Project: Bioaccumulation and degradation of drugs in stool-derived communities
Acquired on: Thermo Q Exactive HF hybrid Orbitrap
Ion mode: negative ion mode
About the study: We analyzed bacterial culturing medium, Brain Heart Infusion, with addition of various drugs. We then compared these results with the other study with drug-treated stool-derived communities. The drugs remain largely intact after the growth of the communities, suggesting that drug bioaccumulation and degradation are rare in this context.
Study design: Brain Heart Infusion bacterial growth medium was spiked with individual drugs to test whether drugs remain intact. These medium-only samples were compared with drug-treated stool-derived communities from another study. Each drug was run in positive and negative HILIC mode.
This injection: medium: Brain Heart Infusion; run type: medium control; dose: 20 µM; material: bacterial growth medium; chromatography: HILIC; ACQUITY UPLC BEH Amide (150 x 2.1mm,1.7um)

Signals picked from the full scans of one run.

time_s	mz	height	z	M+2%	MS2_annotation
20	231.932	6.0e6	-	-
20	91.003	3.9e6	1	-
21	257.035	2.6e6	1	13
21	190.928	5.5e6	-	-
21	146.938	3.3e6	-	-
21	217.017	2.0e6	1	-
22	112.985	8.8e6	-	-
24	338.162	3.9e7	1	2
24	328.134	5.7e6	1	31
24	128.035	3.3e6	-	-
24	355.153	2.0e6	1	-
24	146.938	3.5e6	-	-
25	256.134	2.4e6	-	-
25	144.045	2.3e7	1	-	C9H6NO-
25	242.140	4.8e6	1	-
25	228.124	4.2e6	1	-	C11H18NO4-
25	166.050	2.9e6	-	-
25	180.102	2.5e6	-	-
25	121.029	3.2e7	1	1
25	112.985	3.1e7	1	1
25	150.019	9.5e6	1	-
25	68.995	2.9e6	-	-
25	136.040	2.8e6	1	-
25	204.066	1.8e6	-	-
25	150.055	1.6e6	-	-
26	189.076	1.7e7	1	-	C8H13O5-
26	187.007	1.7e7	1	4
26	195.113	6.1e6	1	-	C10H15N2O2-
26	188.986	4.0e6	-	-
26	126.904	3.3e6	-	-
26	154.980	2.7e6	-	-
26	203.002	2.6e6	-	-	C7H7O5S-
26	160.920	2.4e6	-	-
26	122.024	2.2e6	1	-
27	126.952	1.0e7	-	-	CH3O3S2-
27	61.987	2.9e6	-	-
28	160.841	2.0e6	-	-
28	162.838	1.9e6	-	-
28	193.090	4.6e6	1	5
28	242.140	2.4e6	1	-
28	84.950	2.3e6	-	-
28	128.035	2.9e6	1	-
28	61.987	2.9e6	-	-
28	253.062	1.9e6	1	-
28	255.129	1.6e6	-	-	C11H19N4OS-
29	228.124	6.3e6	1	-	C11H18NO4-
29	130.087	3.4e6	-	-
29	101.024	2.0e6	-	-
29	214.108	2.0e6	1	-	C10H16NO4-
30	200.092	3.8e7	1	1	C9H14NO4-
30	156.102	9.9e6	1	-	C8H14NO2-
30	112.985	9.8e6	-	-
30	140.035	1.9e6	-	-
30	299.161	1.6e6	1	-	C14H23N2O5-
30	234.077	3.6e6	1	-	C12H12NO4-
31	112.985	1.5e7	-	-
31	200.129	1.2e7	1	-
31	98.024	1.9e6	-	-
31	140.035	9.4e6	1	-
32	131.071	3.3e7	1	-	C6H11O3-
32	126.952	1.2e7	-	-	CH3O3S2-
32	186.077	1.1e7	1	-	C8H12NO4-
32	142.087	3.5e6	1	-
32	307.073	3.3e6	1	-
32	151.039	6.0e6	1	-
32	175.061	5.1e6	1	-	C7H11O5-
32	137.024	4.6e6	-	-
32	107.049	3.5e6	1	-
33	186.113	4.5e6	1	-	C9H16NO3-
33	428.186	3.1e6	1	-
33	234.113	2.7e6	1	-	C13H16NO3-
33	167.046	2.5e6	-	-
33	82.953	9.2e6	-	-
33	84.950	3.8e6	-	-
33	117.055	2.1e7	-	-
33	129.019	2.9e6	1	-
33	115.003	2.6e6	1	-
33	210.077	2.2e6	1	-	C10H12NO4-
34	145.050	6.5e6	1	-	C6H9O4-
34	82.953	9.3e6	-	-
34	84.950	2.6e6	-	-
35	89.023	4.1e6	-	-
35	117.055	3.6e7	1	1
35	165.055	5.4e6	1	-	3-phenyllactic acid, C9H10O3 [M-H]-
35	218.049	2.2e6	1	5	C8H12NO4S-
35	218.085	1.8e6	1	6	C9H16NO3S-
36	129.055	3.9e6	-	-
36	161.045	3.4e6	1	-
36	110.957	7.6e6	-	-
36	259.109	4.2e6	1	-
36	130.087	2.8e6	-	-
37	103.039	1.4e7	1	1	C4H7O3-
37	112.985	1.2e7	-	-
37	305.114	1.6e6	1	-
37	172.097	1.6e7	1	1	C8H14NO3-
37	129.055	6.4e6	-	-
37	110.975	3.2e6	-	-
38	61.987	1.0e7	-	-
39	187.861	2.1e6	-	-
39	146.965	3.0e6	-	-
